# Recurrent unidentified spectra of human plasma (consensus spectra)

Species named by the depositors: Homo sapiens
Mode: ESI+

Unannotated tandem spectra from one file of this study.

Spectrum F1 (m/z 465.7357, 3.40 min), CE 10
major, over 10%: m/z 465.7358
minor, up to 10%: m/z 456.7306	303.1777	457.2319	431.2362	147.0766	344.6724	353.1821	243.1342	457.7327	447.7254	345.1741	371.1924	448.2213

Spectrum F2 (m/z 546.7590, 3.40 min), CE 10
major, over 10%: m/z 546.7586
minor, up to 10%: m/z 381.0506	426.1064	486.1282	382.0569	471.1366	205.0816	456.0975	487.1314	366.0864

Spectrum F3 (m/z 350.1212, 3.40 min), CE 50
major, over 10%: m/z 143.0316	113.0212	201.0609	120.0810	111.0293	72.0811	230.0788	188.0684	154.0864	84.0811	56.9651	110.0214	70.0654	202.0690

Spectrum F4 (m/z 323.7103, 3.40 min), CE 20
major, over 10%: m/z 315.1970	172.0969	323.7103	315.6985	263.1602	154.0863	230.1440
minor, up to 10%: m/z 171.1129	184.1207	173.1003	314.7055	316.1998	191.0428	214.1551

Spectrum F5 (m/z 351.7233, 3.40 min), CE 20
major, over 10%: m/z 351.7233	342.2024	279.1863	342.7180	154.0862	270.1812
minor, up to 10%: m/z 172.0968	194.1337	171.1127	287.6996	189.1235	315.1964	278.6944	343.2043

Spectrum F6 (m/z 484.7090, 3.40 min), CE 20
major, over 10%: m/z 484.7088	475.7037	476.2026
minor, up to 10%: m/z 411.6744	476.7008	412.1754	420.1875	372.1033	466.6981	210.0500	402.6689	366.0856	420.6837	359.2065

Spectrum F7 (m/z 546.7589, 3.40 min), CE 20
major, over 10%: m/z 546.7585
minor, up to 10%: m/z 514.7597	366.0860	381.0503	515.2610	246.1563	426.1071	104.1070	515.7614	382.0560	511.2402	538.2487	505.8216	384.0963

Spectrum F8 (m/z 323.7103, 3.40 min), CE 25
major, over 10%: m/z 172.0968	154.0862	315.1969	263.1601	184.1206	230.1440
minor, up to 10%: m/z 171.1128	315.6985	196.1445	173.1002	214.1550	323.7103	305.2184	191.0427

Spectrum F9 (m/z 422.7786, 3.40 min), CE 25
major, over 10%: m/z 422.7787	215.1390	154.0862	172.0967	306.2023	270.1811	197.1285
minor, up to 10%: m/z 288.1915	385.2441	413.7737	315.7128	328.7209	216.1425	392.2524

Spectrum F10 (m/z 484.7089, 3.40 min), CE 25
major, over 10%: m/z 484.7089	475.7035	411.6743	476.2013
minor, up to 10%: m/z 420.1879	412.1758	402.6695	476.7009	210.0502	467.1913	390.6634	420.6836	431.2362	264.0543

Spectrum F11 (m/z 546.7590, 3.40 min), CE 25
major, over 10%: m/z 546.7586	514.7594	515.2608
minor, up to 10%: m/z 366.0861	246.1561	381.0507	511.2399	515.7622	104.1072	262.2530	86.0966	528.5133	264.0543	487.2793

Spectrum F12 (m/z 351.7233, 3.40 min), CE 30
major, over 10%: m/z 154.0862	270.1812	279.1862	172.0968	197.1284	194.1337	342.2022	171.1127	118.0862
minor, up to 10%: m/z 288.1912	196.1445	324.1916	343.2338	155.0895

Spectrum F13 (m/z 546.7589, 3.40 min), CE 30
major, over 10%: m/z 514.7594	546.7586	515.2608	86.0968	246.1562	479.2408	511.2399	515.7624
minor, up to 10%: m/z 366.0860	264.0546	528.5128	262.2531	171.1131	104.1074

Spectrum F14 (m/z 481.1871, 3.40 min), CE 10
major, over 10%: m/z 481.1863
minor, up to 10%: m/z 245.0753	475.1832	475.5177	316.1127	217.0805	439.8037

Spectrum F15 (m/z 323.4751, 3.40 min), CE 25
major, over 10%: m/z 84.0446	86.0967	197.1286	101.0712	102.0552	62.9820	282.0977	130.0500
minor, up to 10%: m/z 296.7890	211.1190	129.0659	296.0951	268.1404	112.0870

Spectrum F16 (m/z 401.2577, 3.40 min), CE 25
major, over 10%: m/z 401.2577	173.1284	154.0862	342.2022	288.1918	172.0968	197.1284
minor, up to 10%: m/z 392.2519	315.1968	306.1914	383.3309	215.1390	171.1124	387.2600

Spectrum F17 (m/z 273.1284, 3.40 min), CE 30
major, over 10%: m/z 209.1046	172.0863	273.1284	154.0862
minor, up to 10%: m/z 196.1122	200.0994	236.1100	232.9284	197.1285	214.9175	212.0994	172.0965	166.1074

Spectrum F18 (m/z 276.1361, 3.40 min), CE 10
major, over 10%: m/z 276.1359	100.1122
minor, up to 10%: m/z 258.9434	220.0734

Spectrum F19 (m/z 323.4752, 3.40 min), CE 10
major, over 10%: m/z 317.8055	318.1376	311.7964	142.9384	101.0709	265.0232	305.2472	301.0929
minor, up to 10%: m/z 84.0443	264.0657	277.2157	280.0933	235.1075	279.1594

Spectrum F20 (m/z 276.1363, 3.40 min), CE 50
major, over 10%: m/z 56.9641	57.0691	176.9380	84.9591	132.0565	58.9597	194.9489	158.9273	103.0536	85.0277	74.9746	180.8877	55.9337	102.9698

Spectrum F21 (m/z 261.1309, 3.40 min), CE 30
major, over 10%: m/z 261.1309
minor, up to 10%: m/z 130.0652	215.0816	204.0656	187.0867	84.0810	244.1330	120.0808	84.9599	95.0493	172.0427	132.0114	256.9968	132.0809

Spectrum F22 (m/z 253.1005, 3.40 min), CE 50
major, over 10%: m/z 209.1107	253.1004	56.9648	161.1073	84.9597	162.1153	175.1230	181.0793	149.1073	58.9605	104.1070	135.0916	55.0542
minor, up to 10%: m/z 70.0652

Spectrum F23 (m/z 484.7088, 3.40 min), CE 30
major, over 10%: m/z 484.7090	475.7036	411.6744	476.2001	390.6636	420.1882	210.0502	402.6692	412.1757	420.6827	381.6581	431.2362	467.1905	403.1627

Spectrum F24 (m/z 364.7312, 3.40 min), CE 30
major, over 10%: m/z 154.0863	197.1285	215.1390	172.0969	364.7309	328.2047	234.1469	270.1812
minor, up to 10%: m/z 319.1997	110.0965	155.0895	355.7260	100.0758	74.0601

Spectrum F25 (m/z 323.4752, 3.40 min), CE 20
major, over 10%: m/z 84.0446	101.0711	197.1286	102.0551	62.9819	86.0966	311.7957	317.8039	301.0926	312.1296	215.1390	302.7974	282.0981
minor, up to 10%: m/z 305.2477

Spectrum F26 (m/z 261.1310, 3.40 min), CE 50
major, over 10%: m/z 84.9590	56.9640	102.9697	165.9232	55.9336	120.9803	90.9470	129.9019	147.9125	210.9214	84.0801	91.0536	192.9106
minor, up to 10%: m/z 55.0535

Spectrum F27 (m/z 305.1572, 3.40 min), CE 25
major, over 10%: m/z 305.1571
minor, up to 10%: m/z 241.0246	259.0352	158.9964	253.8806	210.9504	282.0134	84.9596	177.0068	162.9915	144.9807	80.9476	205.0021	265.0235

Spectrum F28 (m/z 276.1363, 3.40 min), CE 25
major, over 10%: m/z 100.1115	193.0380	184.0521	211.0487	57.0692	204.9332	135.0073	174.9686
minor, up to 10%: m/z 276.1346	197.1152	85.0278	175.0273	222.9442	208.0025

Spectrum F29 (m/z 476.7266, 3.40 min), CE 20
major, over 10%: m/z 476.7262
minor, up to 10%: m/z 263.0873	468.7110	467.7202	468.2157	354.1304	412.6983	336.1198	215.1391	412.2045	86.0966	353.1268	245.0768	344.1817

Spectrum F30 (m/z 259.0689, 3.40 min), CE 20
major, over 10%: m/z 242.0424	186.0525	259.0680
minor, up to 10%: m/z 243.0455	236.0005	241.0684	147.1167	104.1069	214.0474	133.1010

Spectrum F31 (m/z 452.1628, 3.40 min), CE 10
major, over 10%: m/z 452.1628
minor, up to 10%: m/z 62.0603	245.0767	391.2837	435.2953	417.0275	381.0499

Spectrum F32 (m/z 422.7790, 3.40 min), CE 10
major, over 10%: m/z 422.7789
minor, up to 10%: m/z 215.1391	417.1230

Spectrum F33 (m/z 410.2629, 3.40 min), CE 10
major, over 10%: m/z 410.2630
minor, up to 10%: m/z 409.7725	409.9399

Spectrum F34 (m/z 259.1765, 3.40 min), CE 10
major, over 10%: m/z 259.1765
minor, up to 10%: m/z 242.1500	113.0347

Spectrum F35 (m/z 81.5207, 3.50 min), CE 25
major, over 10%: m/z 56.9649
minor, up to 10%: m/z 53.0387	79.0544	55.0544

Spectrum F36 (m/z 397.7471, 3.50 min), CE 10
major, over 10%: m/z 397.7473

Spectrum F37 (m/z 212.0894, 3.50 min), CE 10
major, over 10%: m/z 212.0895
minor, up to 10%: m/z 211.1082	211.1444

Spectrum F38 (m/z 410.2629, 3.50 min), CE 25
major, over 10%: m/z 410.2628	172.0968	279.1864	263.1601	324.7180	154.0862	215.1390
minor, up to 10%: m/z 367.2338	325.2197	401.2575	336.7182	148.0969	197.1284	191.1391

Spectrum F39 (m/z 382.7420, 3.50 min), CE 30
major, over 10%: m/z 154.0859	172.0965	215.1388	197.1282	288.1917	263.1600	379.2553	306.2023	270.1811
minor, up to 10%: m/z 118.0858	173.1000	155.0892	216.1423	110.0960

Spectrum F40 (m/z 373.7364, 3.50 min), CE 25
major, over 10%: m/z 215.1390	373.7365	154.0863	197.1285	245.1496	288.1917	172.0968	306.2025
minor, up to 10%: m/z 270.1812	118.0863	310.2046	216.1426	364.7308	300.7075

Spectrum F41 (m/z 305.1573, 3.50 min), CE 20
major, over 10%: m/z 305.1570
minor, up to 10%: m/z 253.8805	265.0232	264.8725	282.8833	205.0016	210.9502	158.9960	90.9758	258.8792	80.9470	177.0067	282.9714	276.8965

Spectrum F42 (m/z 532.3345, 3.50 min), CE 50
major, over 10%: m/z 154.0862	100.0757	197.1284	172.0967
minor, up to 10%: m/z 196.1444	155.0895	118.0862	110.0964	324.1923	342.2024	153.1022	171.1127

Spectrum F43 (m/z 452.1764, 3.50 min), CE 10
major, over 10%: m/z 452.1762	245.0763
minor, up to 10%: m/z 217.0813	446.1724	446.5072	316.1135	246.0798	411.2710	446.8411

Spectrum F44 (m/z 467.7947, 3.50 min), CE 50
major, over 10%: m/z 154.0863	172.0969	197.1285	196.1445
minor, up to 10%: m/z 110.0966	270.1812	155.0896	118.0864	288.1919	126.0915	173.1003	171.1128	110.0602	198.1322

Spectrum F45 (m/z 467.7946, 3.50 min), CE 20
major, over 10%: m/z 467.7945	263.1601	172.0969
minor, up to 10%: m/z 382.2499	336.7181	382.7515	337.2194	459.2816	264.1634	373.7365	154.0863	385.2445	173.1003

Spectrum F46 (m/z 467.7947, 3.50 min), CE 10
major, over 10%: m/z 467.7944
minor, up to 10%: m/z 467.3019	467.4098

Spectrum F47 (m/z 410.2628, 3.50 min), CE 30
major, over 10%: m/z 172.0968	154.0862	279.1864	263.1602	215.1391	324.7180	367.2338	410.2622	197.1285
minor, up to 10%: m/z 191.1390	148.0967	184.1206	270.1812	173.1002

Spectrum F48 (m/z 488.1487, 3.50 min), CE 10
major, over 10%: m/z 488.1481

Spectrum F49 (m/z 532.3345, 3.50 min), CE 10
major, over 10%: m/z 532.3341
minor, up to 10%: m/z 531.3524

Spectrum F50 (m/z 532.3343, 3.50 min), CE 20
major, over 10%: m/z 532.3340
minor, up to 10%: m/z 342.2023	100.0757	344.2183	191.1390	459.2811

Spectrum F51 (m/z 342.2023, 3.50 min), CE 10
major, over 10%: m/z 342.2025
minor, up to 10%: m/z 341.3061

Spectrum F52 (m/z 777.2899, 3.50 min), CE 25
major, over 10%: m/z 777.2892	474.1455	427.1445	244.0911	573.2142	345.1026	528.1924	556.1872	444.1712	603.1887	399.1495	373.1339	702.2565	169.0953

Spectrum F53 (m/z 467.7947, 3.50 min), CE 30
major, over 10%: m/z 172.0969	263.1602	154.0864	197.1286
minor, up to 10%: m/z 288.1917	385.2446	336.7183	173.1003	467.7946	382.2499	459.2810	264.1636	410.2757	379.2551

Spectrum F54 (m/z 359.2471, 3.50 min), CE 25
major, over 10%: m/z 265.1891	172.0969	154.0863	102.0914	350.2419	328.7207	215.1391	256.1839
minor, up to 10%: m/z 350.7433	359.2464	329.2223	333.2496	197.1285	171.1129

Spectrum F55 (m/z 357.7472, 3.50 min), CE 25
major, over 10%: m/z 348.7419	172.0968	154.0862	264.1907	357.7472	327.2206	349.2438	255.1756	197.1284	171.1127	215.1390	327.7224
minor, up to 10%: m/z 330.2500	242.1682

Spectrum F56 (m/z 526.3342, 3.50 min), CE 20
major, over 10%: m/z 526.3341	215.1390
minor, up to 10%: m/z 263.1601	306.2022	440.7895	172.0968	395.2581	441.2905	395.7599	459.2802

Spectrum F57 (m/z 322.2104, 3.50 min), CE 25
major, over 10%: m/z 172.0967	154.0862	278.1785	313.2052	313.6955	184.1206	219.1471	171.1127	269.1733	189.1233	304.6909	322.2088
minor, up to 10%: m/z 214.1550	197.1284

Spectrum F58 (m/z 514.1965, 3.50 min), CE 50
major, over 10%: m/z 101.0712	56.0498	165.0694	136.0759	84.0447	74.0603	195.0767	164.9207	110.0715	165.0551	206.0926	179.0454	182.0814	73.0400

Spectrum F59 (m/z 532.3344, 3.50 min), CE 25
major, over 10%: m/z 532.3340	100.0757	342.2022
minor, up to 10%: m/z 191.1389	459.2812	344.2178	154.0861	343.2054	331.2340	288.1915	172.0969	215.1389

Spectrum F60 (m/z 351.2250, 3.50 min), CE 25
major, over 10%: m/z 172.0969	154.0863	215.1391	288.1918	197.1285	221.1390	230.1443	263.1602	270.1814	306.2025
minor, up to 10%: m/z 173.1002	155.0896	216.1427	118.0864

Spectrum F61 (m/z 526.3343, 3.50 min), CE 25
major, over 10%: m/z 526.3346	215.1390	263.1601	306.2022	172.0968	395.2575	440.7890
minor, up to 10%: m/z 373.7369	197.1285	441.2912	395.7591	154.0863	216.1424	419.2680

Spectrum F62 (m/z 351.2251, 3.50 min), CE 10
major, over 10%: m/z 351.2256
minor, up to 10%: m/z 172.0969	230.1444	215.1391	345.2226

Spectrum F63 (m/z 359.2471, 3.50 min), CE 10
major, over 10%: m/z 359.2475
minor, up to 10%: m/z 350.2422	350.7438	328.7208	172.0970	265.1892	329.2222

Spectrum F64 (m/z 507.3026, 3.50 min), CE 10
major, over 10%: m/z 507.3026
minor, up to 10%: m/z 342.2021

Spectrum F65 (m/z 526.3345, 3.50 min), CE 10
major, over 10%: m/z 526.3342
minor, up to 10%: m/z 178.2465

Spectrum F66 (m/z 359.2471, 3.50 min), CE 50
major, over 10%: m/z 154.0863	102.0914	197.1286	58.0652	196.1446
minor, up to 10%: m/z 215.1392	172.0969	110.0965	240.1708	155.0896	144.1020	153.1024	126.0914	82.0652

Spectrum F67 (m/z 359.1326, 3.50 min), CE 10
major, over 10%: m/z 359.1323
minor, up to 10%: m/z 353.1271	341.3047	335.1170	337.2052	341.1704	267.2680	319.1944	354.1302	335.9990	336.1200	336.9308	318.9781	335.9454

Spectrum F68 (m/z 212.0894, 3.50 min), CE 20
major, over 10%: m/z 212.0895
minor, up to 10%: m/z 84.9592	147.9448	143.9966	134.0961	113.9633	131.9739	193.9299	88.9521	102.9698	172.9464	193.0859	125.9859	188.9845

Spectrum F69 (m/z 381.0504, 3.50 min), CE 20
major, over 10%: m/z 292.0266	381.0501	279.0188	271.0290	259.0290	337.0606	245.0132	362.1837	291.0182	301.0395	363.0395	280.0265	208.0057	192.0787

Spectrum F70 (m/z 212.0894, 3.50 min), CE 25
major, over 10%: m/z 212.0895	84.9592
minor, up to 10%: m/z 88.9520	134.0961	102.9698	147.9447	56.9641	131.9739	113.9633	70.0645	188.9246	120.9804	143.9965	172.9464

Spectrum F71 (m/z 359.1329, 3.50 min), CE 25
major, over 10%: m/z 359.1323	212.0641
minor, up to 10%: m/z 194.0535	241.0020

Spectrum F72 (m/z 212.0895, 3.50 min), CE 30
major, over 10%: m/z 84.9592	212.0894	56.9641	102.9698	188.9245	88.9521	134.0961	70.0645	147.9448	131.9739	113.9633	120.9805	165.0889	194.0922

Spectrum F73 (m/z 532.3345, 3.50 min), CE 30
major, over 10%: m/z 100.0757	342.2021	532.3341	154.0862	191.1390
minor, up to 10%: m/z 459.2814	343.2054	344.2178	324.1917	331.2340	189.1233	172.0968

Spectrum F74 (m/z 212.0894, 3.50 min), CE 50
major, over 10%: m/z 56.9641	84.9591	188.9245	70.0645	88.9074	72.9365	90.9471	88.9520	102.9698	55.9337	58.9598	120.9804	149.9304	106.0647

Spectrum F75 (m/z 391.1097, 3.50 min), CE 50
major, over 10%: m/z 168.0392	231.0716	149.0221	127.0364	139.0602	100.0491	122.0336	185.0658	126.0285	110.0335	152.0442	128.0441	213.0610	88.0378

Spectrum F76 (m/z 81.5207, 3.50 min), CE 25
major, over 10%: m/z 56.9650	53.0388
minor, up to 10%: m/z 79.0544	54.0340

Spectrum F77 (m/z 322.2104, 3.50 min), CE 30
major, over 10%: m/z 154.0862	172.0967	184.1206	278.1785	171.1127	219.1471	269.1732	214.1550	197.1285
minor, up to 10%: m/z 196.1445	114.1026	71.0604	155.0894	189.1234

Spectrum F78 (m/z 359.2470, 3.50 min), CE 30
major, over 10%: m/z 265.1891	154.0863	102.0914	172.0968	215.1391	256.1839	197.1285
minor, up to 10%: m/z 58.0652	315.2392	333.2496	171.1129	214.1551	171.1310	332.2657

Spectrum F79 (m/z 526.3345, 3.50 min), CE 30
major, over 10%: m/z 215.1389	172.0967	306.2021	263.1600	197.1284	154.0862	395.2573	288.1917	526.3350	440.7889	373.7362
minor, up to 10%: m/z 395.7593	379.2550	216.1425

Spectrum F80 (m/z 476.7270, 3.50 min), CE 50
major, over 10%: m/z 84.0448	86.0968	101.0713	70.0655	215.1392	102.0552	197.1287	112.0873	130.0502	187.1444	115.0869	129.0662	175.1192	241.0024

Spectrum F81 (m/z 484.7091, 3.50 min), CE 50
major, over 10%: m/z 86.0968	84.0448	70.0655	101.0713	210.0504	102.0552	381.1445	409.1394	112.0872	211.1193	392.1251	222.0431	410.1356	240.0546

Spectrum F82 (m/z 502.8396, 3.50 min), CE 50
major, over 10%: m/z 154.0862	102.0914	197.1284	215.1390	172.0968	58.0652
minor, up to 10%: m/z 196.1445	171.1128	110.0964	84.0808	155.0895	485.3446	264.2686	214.1548

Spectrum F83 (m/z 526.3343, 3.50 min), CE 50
major, over 10%: m/z 154.0862	197.1285	172.0968	215.1390	270.1812	288.1917	110.0965
minor, up to 10%: m/z 155.0896	118.0863	198.1321	135.1128	263.1601	379.2551	306.2025

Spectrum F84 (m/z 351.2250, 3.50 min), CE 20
major, over 10%: m/z 351.2253	172.0969	215.1391	230.1444	154.0863	288.1919	197.1286	221.1391	263.1602	306.2025	252.1671
minor, up to 10%: m/z 297.1972	173.1002	345.2217

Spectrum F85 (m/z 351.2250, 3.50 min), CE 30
major, over 10%: m/z 154.0862	172.0968	197.1285	288.1918	215.1390	270.1813	263.1602
minor, up to 10%: m/z 221.1390	118.0862	155.0895	306.2025	110.0964	230.1444	198.1320

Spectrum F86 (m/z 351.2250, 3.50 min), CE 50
major, over 10%: m/z 154.0863	197.1286	172.0969	110.0965	118.0863
minor, up to 10%: m/z 270.1813	155.0895	126.0914	82.0652	110.0601	198.1321	135.1128	99.0679	215.1391

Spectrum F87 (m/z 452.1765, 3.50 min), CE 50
major, over 10%: m/z 110.0713	154.0862	84.0444	156.0767	102.0550	197.1284	217.0819	181.0608	172.0968	88.0393	215.1390
minor, up to 10%: m/z 253.0935	60.0444	199.0712

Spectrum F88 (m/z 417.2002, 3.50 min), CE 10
major, over 10%: m/z 417.1991	416.9992	417.3991
minor, up to 10%: m/z 417.3345	416.2751	416.3223

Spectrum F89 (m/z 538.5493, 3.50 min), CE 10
major, over 10%: m/z 538.5488	187.0712
minor, up to 10%: m/z 387.1510	316.1137	532.5435	532.8802	159.0760	520.5090	181.1415	521.2354	51.9215

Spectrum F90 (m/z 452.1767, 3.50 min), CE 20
major, over 10%: m/z 217.0818	245.0768	156.0767	181.0607	199.0714
minor, up to 10%: m/z 88.0394	316.1137	215.1388	246.0802	218.0854	383.6590	411.2709	448.1816	446.1735

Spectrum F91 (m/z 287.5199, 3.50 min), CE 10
major, over 10%: m/z 172.0968	230.1444	239.1621	281.8484	193.1257
minor, up to 10%: m/z 184.1207	154.0863
